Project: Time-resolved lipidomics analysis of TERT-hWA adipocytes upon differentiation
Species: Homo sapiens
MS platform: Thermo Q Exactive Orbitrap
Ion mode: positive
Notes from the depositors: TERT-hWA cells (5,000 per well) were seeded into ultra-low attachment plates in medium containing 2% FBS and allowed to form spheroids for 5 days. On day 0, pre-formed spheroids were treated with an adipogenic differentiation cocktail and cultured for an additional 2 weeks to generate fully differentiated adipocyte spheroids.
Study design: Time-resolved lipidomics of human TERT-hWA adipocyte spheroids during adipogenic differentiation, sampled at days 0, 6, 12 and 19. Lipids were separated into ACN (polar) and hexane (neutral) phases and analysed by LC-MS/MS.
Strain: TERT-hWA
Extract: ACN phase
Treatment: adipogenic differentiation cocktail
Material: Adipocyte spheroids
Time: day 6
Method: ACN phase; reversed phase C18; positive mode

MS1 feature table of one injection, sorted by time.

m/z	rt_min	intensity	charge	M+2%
364.1755	3.99	2.5e4	-	-
537.1676	3.99	2.4e4	-	-
755.5321	4.03	1.2e5	-	-
478.4393	4.03	6.4e4	-	-
356.3527	4.03	6.0e4	-	-
374.8394	4.03	5.6e4	-	-
576.8449	4.03	4.1e4	-	-
401.4108	4.03	3.7e4	-	-
293.1730	4.03	3.5e4	-	-
408.2599	4.03	3.4e4	-	-
254.2482	4.03	3.1e4	-	-
283.2261	4.03	2.9e4	-	-
253.2162	4.03	2.9e4	-	-
260.1496	4.03	2.8e4	-	-
326.2688	4.03	2.5e4	-	-
373.2380	4.08	1.2e5	-	-
425.2670	4.08	1.1e5	-	-
447.2489	4.08	1.1e5	-	-
676.4557	4.08	5.0e4	-	-
299.2584	4.08	4.4e4	-	-
355.2814	4.08	3.5e4	-	-
275.2373	4.08	3.3e4	-	-
251.1276	4.08	2.9e4	-	-
320.2436	4.08	2.4e4	-	-
392.2654	4.08	2.2e4	-	-
650.4400	4.12	1.4e5	1	-
499.9051	4.12	2.3e4	-	-
388.2549	4.16	2.8e4	-	-
340.2120	4.16	2.5e4	-	-
301.2934	4.21	3.1e4	-	-
389.2091	4.26	8.4e4	-	-
378.3347	4.26	3.1e4	-	-
428.3742	4.30	2.9e4	-	-
399.3948	4.35	5.6e4	-	-
354.3368	4.35	5.4e4	-	-
504.3696	4.35	4.8e4	-	-
376.3189	4.35	4.5e4	-	-
446.8266	4.35	2.3e4	-	-
358.3318	4.39	8.8e4	-	-
371.1016	4.39	7.5e4	-	-
